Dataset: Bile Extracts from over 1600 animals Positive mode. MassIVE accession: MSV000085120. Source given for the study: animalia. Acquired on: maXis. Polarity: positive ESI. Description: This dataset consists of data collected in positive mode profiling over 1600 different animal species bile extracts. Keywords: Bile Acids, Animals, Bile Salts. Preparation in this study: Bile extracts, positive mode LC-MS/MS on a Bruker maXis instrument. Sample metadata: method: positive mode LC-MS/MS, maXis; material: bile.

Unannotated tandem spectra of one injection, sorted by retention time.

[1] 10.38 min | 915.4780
m/z:913.705; rel:50
m/z:362.931; rel:45
m/z:336.922; rel:64
m/z:294.934; rel:109
m/z:226.949; rel:999
m/z:216.922; rel:73
m/z:200.958; rel:63
m/z:158.961; rel:376

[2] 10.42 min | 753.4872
m/z:751.579; rel:60
m/z:751.506; rel:77
m/z:712.360; rel:100
m/z:711.327; rel:61
m/z:709.386; rel:75
m/z:619.549; rel:68
m/z:618.516; rel:376
m/z:618.460; rel:226
m/z:617.505; rel:999
m/z:402.244; rel:53
m/z:270.976; rel:71
m/z:226.955; rel:188
m/z:158.967; rel:55
m/z:134.993; rel:110

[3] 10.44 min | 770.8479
m/z:643.492; rel:74
m/z:430.897; rel:69
m/z:362.923; rel:201
m/z:294.936; rel:126
m/z:226.948; rel:999
m/z:200.950; rel:47
m/z:158.961; rel:248

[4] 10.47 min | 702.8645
m/z:362.921; rel:152
m/z:294.924; rel:82
m/z:227.953; rel:59
m/z:226.949; rel:999
m/z:158.962; rel:238

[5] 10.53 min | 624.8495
m/z:623.030; rel:265
m/z:622.031; rel:999
m/z:621.911; rel:87
m/z:558.020; rel:107
m/z:540.016; rel:131
m/z:477.980; rel:118
m/z:455.991; rel:78
m/z:421.235; rel:65
m/z:415.975; rel:86
m/z:393.965; rel:101
m/z:340.350; rel:100
m/z:311.290; rel:92
m/z:226.949; rel:391
m/z:216.918; rel:229
m/z:200.951; rel:139
m/z:176.063; rel:68
m/z:160.035; rel:65
m/z:158.962; rel:128

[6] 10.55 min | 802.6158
m/z:799.614; rel:41
m/z:736.638; rel:113
m/z:735.631; rel:426
m/z:735.534; rel:45
m/z:735.451; rel:58
m/z:734.624; rel:999
m/z:734.478; rel:52
m/z:419.252; rel:73
m/z:418.259; rel:180
m/z:362.893; rel:50
m/z:338.977; rel:44
m/z:270.976; rel:58
m/z:258.958; rel:42
m/z:227.949; rel:51
m/z:226.951; rel:428
m/z:197.076; rel:50
m/z:158.967; rel:63
m/z:135.009; rel:48

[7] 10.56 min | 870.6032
m/z:736.647; rel:107
m/z:735.638; rel:371
m/z:735.551; rel:88
m/z:734.623; rel:999
m/z:734.460; rel:72
m/z:498.915; rel:42
m/z:460.878; rel:52
m/z:430.907; rel:77
m/z:419.256; rel:61
m/z:418.241; rel:62
m/z:362.928; rel:60
m/z:294.951; rel:55
m/z:270.986; rel:59
m/z:226.949; rel:515
m/z:226.912; rel:83
m/z:216.923; rel:84
m/z:200.956; rel:42
m/z:158.967; rel:95

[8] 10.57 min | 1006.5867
m/z:736.594; rel:64
m/z:735.653; rel:79
m/z:734.606; rel:127
m/z:498.900; rel:53
m/z:466.902; rel:54
m/z:460.880; rel:51
m/z:430.908; rel:96
m/z:418.251; rel:72
m/z:362.932; rel:85
m/z:336.934; rel:60
m/z:294.938; rel:78
m/z:228.953; rel:44
m/z:227.958; rel:55
m/z:226.950; rel:999
m/z:216.929; rel:41
m/z:200.948; rel:47
m/z:162.054; rel:57
m/z:158.959; rel:191

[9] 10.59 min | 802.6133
m/z:736.628; rel:110
m/z:736.454; rel:52
m/z:735.620; rel:445
m/z:734.637; rel:999
m/z:734.504; rel:70
m/z:734.453; rel:54
m/z:734.417; rel:55
m/z:419.263; rel:78
m/z:418.252; rel:256
m/z:362.928; rel:50
m/z:294.943; rel:71
m/z:271.989; rel:47
m/z:270.975; rel:109
m/z:256.961; rel:64
m/z:226.950; rel:699
m/z:214.121; rel:53
m/z:200.955; rel:145
m/z:158.963; rel:150

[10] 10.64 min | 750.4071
m/z:712.377; rel:122
m/z:711.378; rel:416
m/z:710.377; rel:328
m/z:710.284; rel:41
m/z:709.382; rel:999
m/z:270.971; rel:44
m/z:226.946; rel:50
m/z:216.926; rel:42
m/z:158.959; rel:48
m/z:135.005; rel:50

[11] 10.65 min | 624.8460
m/z:623.041; rel:212
m/z:622.027; rel:999
m/z:621.893; rel:56
m/z:558.024; rel:77
m/z:539.999; rel:175
m/z:477.993; rel:71
m/z:455.989; rel:49
m/z:340.349; rel:64
m/z:226.949; rel:286
m/z:226.913; rel:62
m/z:216.919; rel:132
m/z:200.954; rel:45
m/z:162.041; rel:40
m/z:158.965; rel:254

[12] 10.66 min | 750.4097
m/z:713.378; rel:53
m/z:712.382; rel:165
m/z:711.383; rel:601
m/z:710.379; rel:431
m/z:709.375; rel:999
m/z:616.564; rel:42
m/z:270.971; rel:98
m/z:226.950; rel:100
m/z:216.924; rel:57
m/z:200.942; rel:41
m/z:135.000; rel:41

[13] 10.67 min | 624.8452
m/z:623.035; rel:280
m/z:622.025; rel:999
m/z:621.907; rel:91
m/z:558.027; rel:115
m/z:540.001; rel:300
m/z:477.996; rel:65
m/z:475.998; rel:54
m/z:455.988; rel:103
m/z:415.958; rel:79
m/z:393.974; rel:77
m/z:331.958; rel:54
m/z:226.952; rel:452
m/z:226.920; rel:91
m/z:218.921; rel:80
m/z:216.918; rel:248
m/z:200.954; rel:141
m/z:158.959; rel:110
m/z:134.992; rel:84

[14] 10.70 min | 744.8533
m/z:742.594; rel:105
m/z:741.589; rel:80
m/z:549.492; rel:75
m/z:489.357; rel:82
m/z:404.906; rel:143
m/z:336.921; rel:446
m/z:335.095; rel:64
m/z:270.967; rel:511
m/z:269.983; rel:126
m/z:226.950; rel:415
m/z:202.994; rel:74
m/z:201.958; rel:81
m/z:200.949; rel:999
m/z:200.893; rel:80
m/z:158.954; rel:101
m/z:138.131; rel:71
m/z:134.997; rel:193
m/z:109.093; rel:69

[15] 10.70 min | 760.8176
m/z:757.638; rel:89
m/z:691.530; rel:72
m/z:420.857; rel:127
m/z:352.882; rel:224
m/z:352.846; rel:108
m/z:294.942; rel:100
m/z:286.015; rel:80
m/z:270.967; rel:149
m/z:227.957; rel:91
m/z:226.946; rel:999
m/z:218.921; rel:122
m/z:216.922; rel:546
m/z:200.954; rel:194
m/z:200.934; rel:72
m/z:184.075; rel:191
m/z:159.969; rel:80
m/z:158.958; rel:182
m/z:134.017; rel:74

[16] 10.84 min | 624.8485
m/z:623.043; rel:130
m/z:622.034; rel:999
m/z:621.910; rel:94
m/z:558.021; rel:68
m/z:541.016; rel:66
m/z:540.022; rel:175
m/z:539.975; rel:101
m/z:477.979; rel:90
m/z:476.004; rel:63
m/z:393.960; rel:60
m/z:340.356; rel:59
m/z:287.947; rel:53
m/z:270.960; rel:50
m/z:243.942; rel:54
m/z:226.948; rel:262
m/z:218.920; rel:107
m/z:216.922; rel:142
m/z:158.955; rel:178

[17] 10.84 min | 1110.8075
m/z:770.860; rel:104
m/z:703.968; rel:64
m/z:702.859; rel:107
m/z:634.900; rel:68
m/z:634.851; rel:77
m/z:567.909; rel:83
m/z:566.894; rel:367
m/z:498.897; rel:387
m/z:433.987; rel:74
m/z:430.915; rel:739
m/z:363.930; rel:64
m/z:362.927; rel:677
m/z:298.017; rel:69
m/z:297.992; rel:71
m/z:294.927; rel:140
m/z:227.954; rel:70
m/z:226.949; rel:999
m/z:226.907; rel:79

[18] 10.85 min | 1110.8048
m/z:908.763; rel:57
m/z:770.844; rel:57
m/z:702.868; rel:173
m/z:634.883; rel:137
m/z:583.874; rel:49
m/z:566.890; rel:153
m/z:498.904; rel:254
m/z:498.757; rel:49
m/z:431.906; rel:85
m/z:430.915; rel:588
m/z:430.841; rel:62
m/z:362.925; rel:455
m/z:298.025; rel:48
m/z:294.941; rel:77
m/z:270.979; rel:53
m/z:243.936; rel:56
m/z:226.949; rel:999
m/z:158.960; rel:75

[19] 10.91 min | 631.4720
m/z:631.464; rel:415
m/z:294.942; rel:65
m/z:234.075; rel:105
m/z:233.074; rel:999
m/z:233.010; rel:51
m/z:226.951; rel:748
m/z:215.065; rel:52
m/z:158.963; rel:375

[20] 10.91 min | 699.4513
m/z:632.470; rel:228
m/z:631.469; rel:594
m/z:430.905; rel:47
m/z:362.927; rel:113
m/z:362.891; rel:41
m/z:233.076; rel:260
m/z:233.043; rel:46
m/z:226.951; rel:999
m/z:226.896; rel:79
m/z:158.963; rel:288

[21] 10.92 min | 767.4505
m/z:633.468; rel:56
m/z:632.484; rel:154
m/z:632.420; rel:69
m/z:631.467; rel:437
m/z:430.897; rel:48
m/z:362.923; rel:156
m/z:294.930; rel:77
m/z:233.074; rel:319
m/z:226.951; rel:999
m/z:158.966; rel:148
m/z:158.946; rel:46

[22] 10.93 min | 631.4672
m/z:631.464; rel:575
m/z:362.933; rel:41
m/z:294.923; rel:51
m/z:235.081; rel:47
m/z:234.076; rel:129
m/z:233.075; rel:999
m/z:226.949; rel:814
m/z:158.962; rel:460

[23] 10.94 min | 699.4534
m/z:633.472; rel:68
m/z:632.472; rel:137
m/z:631.467; rel:496
m/z:362.913; rel:86
m/z:233.073; rel:324
m/z:227.956; rel:44
m/z:226.950; rel:999
m/z:158.964; rel:261

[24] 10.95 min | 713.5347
m/z:711.601; rel:59
m/z:711.483; rel:49
m/z:711.391; rel:53
m/z:710.594; rel:176
m/z:709.593; rel:83
m/z:647.541; rel:81
m/z:646.537; rel:283
m/z:646.495; rel:132
m/z:645.541; rel:999
m/z:645.455; rel:80
m/z:645.384; rel:72
m/z:643.451; rel:46
m/z:443.759; rel:48
m/z:327.235; rel:50
m/z:270.984; rel:57
m/z:226.950; rel:166
m/z:176.062; rel:113
m/z:158.956; rel:55

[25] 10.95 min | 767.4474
m/z:633.457; rel:56
m/z:632.464; rel:167
m/z:631.465; rel:475
m/z:631.355; rel:46
m/z:430.912; rel:49
m/z:362.928; rel:276
m/z:294.938; rel:94
m/z:270.978; rel:48
m/z:233.078; rel:98
m/z:226.949; rel:999
m/z:158.960; rel:208

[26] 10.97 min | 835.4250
m/z:632.466; rel:92
m/z:631.464; rel:218
m/z:631.397; rel:84
m/z:498.900; rel:86
m/z:430.911; rel:140
m/z:430.849; rel:41
m/z:362.927; rel:379
m/z:294.937; rel:156
m/z:270.967; rel:43
m/z:227.954; rel:49
m/z:226.949; rel:999
m/z:158.964; rel:150

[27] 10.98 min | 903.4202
m/z:767.419; rel:57
m/z:632.462; rel:86
m/z:631.455; rel:180
m/z:566.889; rel:55
m/z:498.896; rel:48
m/z:430.900; rel:225
m/z:362.923; rel:268
m/z:294.936; rel:133
m/z:270.978; rel:58
m/z:227.956; rel:84
m/z:226.949; rel:999
m/z:158.963; rel:96
m/z:134.998; rel:82

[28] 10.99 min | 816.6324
m/z:750.645; rel:89
m/z:749.641; rel:433
m/z:748.645; rel:999
m/z:541.444; rel:94
m/z:430.910; rel:69
m/z:418.248; rel:331
m/z:406.959; rel:154
m/z:362.922; rel:69
m/z:336.937; rel:67
m/z:272.126; rel:69
m/z:271.977; rel:110
m/z:270.979; rel:581
m/z:268.932; rel:81
m/z:226.948; rel:216
m/z:200.951; rel:140
m/z:158.964; rel:109
m/z:158.941; rel:71
m/z:135.003; rel:101

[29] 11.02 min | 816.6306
m/z:814.634; rel:69
m/z:751.654; rel:86
m/z:750.638; rel:155
m/z:749.649; rel:575
m/z:748.640; rel:999
m/z:748.551; rel:190
m/z:474.930; rel:80
m/z:418.255; rel:326
m/z:406.957; rel:88
m/z:404.887; rel:104
m/z:270.974; rel:530
m/z:269.993; rel:80
m/z:269.941; rel:79
m/z:226.951; rel:502
m/z:200.956; rel:134
m/z:200.933; rel:67
m/z:158.964; rel:166
m/z:134.999; rel:124

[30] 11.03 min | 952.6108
m/z:749.643; rel:72
m/z:748.640; rel:151
m/z:547.865; rel:66
m/z:541.425; rel:98
m/z:540.881; rel:63
m/z:479.905; rel:90
m/z:474.926; rel:159
m/z:472.902; rel:99
m/z:430.928; rel:87
m/z:418.251; rel:163
m/z:362.913; rel:63
m/z:336.924; rel:140
m/z:270.975; rel:468
m/z:227.954; rel:79
m/z:226.948; rel:999
m/z:200.955; rel:76
m/z:158.963; rel:468
m/z:158.926; rel:84
